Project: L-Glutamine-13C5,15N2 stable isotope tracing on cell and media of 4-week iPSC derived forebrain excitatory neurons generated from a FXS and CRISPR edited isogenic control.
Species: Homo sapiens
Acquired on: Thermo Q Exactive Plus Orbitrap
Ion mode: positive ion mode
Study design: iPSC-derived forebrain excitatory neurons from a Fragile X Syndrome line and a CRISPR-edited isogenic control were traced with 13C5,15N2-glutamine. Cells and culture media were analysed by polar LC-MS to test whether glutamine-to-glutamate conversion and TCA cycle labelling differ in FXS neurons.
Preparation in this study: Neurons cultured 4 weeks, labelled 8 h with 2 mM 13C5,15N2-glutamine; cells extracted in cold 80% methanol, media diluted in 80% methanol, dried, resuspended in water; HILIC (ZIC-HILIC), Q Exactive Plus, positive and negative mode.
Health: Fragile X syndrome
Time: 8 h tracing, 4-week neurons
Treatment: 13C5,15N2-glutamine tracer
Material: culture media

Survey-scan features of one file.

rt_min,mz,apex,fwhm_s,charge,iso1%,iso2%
14.05,177.128,3.3e4,16,-,-,-
14.05,260.072,3.0e4,17,-,-,-
14.05,119.040,2.8e4,16,-,-,-
14.08,220.925,2.1e5,171,-,-,-
14.08,165.077,3.7e4,15,-,-,-
14.08,192.102,3.1e4,23,-,-,-
14.08,199.170,2.7e4,12,-,-,-
14.10,151.112,3.3e4,10,-,-,-
14.13,178.036,5.2e4,208,-,-,-
14.13,296.926,5.0e4,58,-,-,-
14.13,96.958,4.3e4,25,-,-,-
14.13,187.097,2.9e4,17,-,-,-
14.15,124.041,2.0e5,332,-,-,-
14.15,122.007,1.7e5,212,-,-,-
14.15,198.001,3.8e4,47,-,-,-
14.15,106.053,3.6e4,12,-,-,-
14.17,145.935,4.5e4,64,-,-,-
14.17,164.093,4.4e4,118,-,-,-
14.17,272.186,4.2e4,52,-,-,-
14.17,226.180,3.7e4,16,-,-,-
14.17,274.910,3.7e4,9,-,-,-
14.17,171.077,3.2e4,48,-,-,-
14.17,191.093,2.9e4,10,-,-,-
14.17,219.983,2.7e4,7,-,-,-
14.20,108.056,4.9e4,134,-,-,-
14.20,375.937,4.7e4,74,-,-,-
14.20,159.100,3.8e4,55,-,-,-
14.20,373.322,3.5e4,25,-,-,-
14.20,75.064,3.5e4,16,-,-,-
14.22,139.018,5.9e5,151,-,-,-
14.22,142.098,4.4e4,12,-,-,-
14.22,251.201,4.1e4,36,-,-,-
14.22,202.144,4.0e4,16,-,-,-
14.22,238.898,3.9e4,9,-,-,-
14.22,186.149,3.7e4,12,-,-,-
14.22,219.989,3.3e4,35,-,-,-
14.22,192.175,3.1e4,20,-,-,-
14.25,203.956,4.7e4,44,-,-,-
14.25,195.975,3.8e4,41,-,-,-
14.25,185.165,3.5e4,13,-,-,-
14.30,217.951,9.7e4,131,-,-,-
14.30,178.098,5.1e4,65,-,-,-
14.30,173.117,4.7e4,22,-,-,-
14.30,234.149,4.1e4,28,-,-,-
14.30,121.076,3.7e4,20,-,-,-
14.30,264.889,3.6e4,54,-,-,-
14.30,209.165,3.5e4,20,-,-,-
14.30,200.201,3.2e4,15,-,-,-
14.30,119.090,3.1e4,28,-,-,-
14.30,211.108,3.1e4,12,-,-,-
14.32,74.095,7.2e4,22,-,-,-
14.32,97.065,6.4e4,89,-,-,-
14.32,212.165,4.2e4,7,-,-,-
14.32,84.064,3.3e4,35,-,-,-
14.32,222.149,3.2e4,7,-,-,-
14.32,112.062,3.2e4,33,-,-,-
14.34,209.190,4.7e4,17,-,-,-
14.34,182.118,4.7e4,38,-,-,-
14.34,240.143,4.6e4,19,-,-,-
14.34,297.243,4.1e4,19,-,-,-
14.34,96.064,3.5e4,13,-,-,-
14.37,133.101,5.4e4,73,-,-,-
14.37,286.958,5.1e4,16,-,-,-
14.37,187.144,4.8e4,32,-,-,-
14.37,185.129,3.7e4,17,-,-,-
14.37,196.126,3.6e4,55,-,-,-
14.39,122.060,4.2e4,73,-,-,-
14.39,159.100,4.2e4,19,-,-,-
14.39,128.144,4.0e4,10,-,-,-
14.39,150.066,4.0e4,22,-,-,-
14.42,137.984,1.1e5,173,-,-,-
14.42,170.081,4.4e4,29,-,-,-
14.42,195.088,4.4e4,23,-,-,-
14.42,134.073,4.2e4,20,-,-,-
14.42,311.269,4.0e4,12,-,-,-
14.42,202.918,3.9e4,22,-,-,-
14.42,193.109,3.7e4,12,-,-,-
14.42,150.055,3.6e4,19,-,-,-
14.42,203.184,3.3e4,12,-,-,-
14.42,113.104,3.3e4,23,-,-,-
14.42,124.053,3.2e4,9,-,-,-
14.44,203.956,4.2e4,10,-,-,-
14.44,188.092,3.7e4,42,-,-,-
14.44,214.217,3.5e4,13,-,-,-
14.44,358.234,3.1e4,20,-,-,-
14.46,123.117,5.2e4,68,-,-,-
14.46,115.070,3.9e4,41,-,-,-
14.46,227.164,3.0e4,17,-,-,-
14.49,136.950,7.5e4,161,-,-,-
14.49,197.129,5.9e4,142,-,-,-
14.51,269.170,2.8e4,12,-,-,-
14.54,141.051,1.1e5,311,-,-,-
14.54,132.150,4.4e4,20,-,-,-
14.56,200.165,4.3e4,12,-,-,-
14.56,388.181,4.1e4,7,-,-,-
14.59,292.142,5.5e4,60,-,-,-
14.59,206.191,4.8e4,92,-,-,-
14.61,74.094,6.9e4,23,-,-,-
14.61,195.088,3.9e4,7,-,-,-
14.61,112.040,3.8e4,16,-,-,-
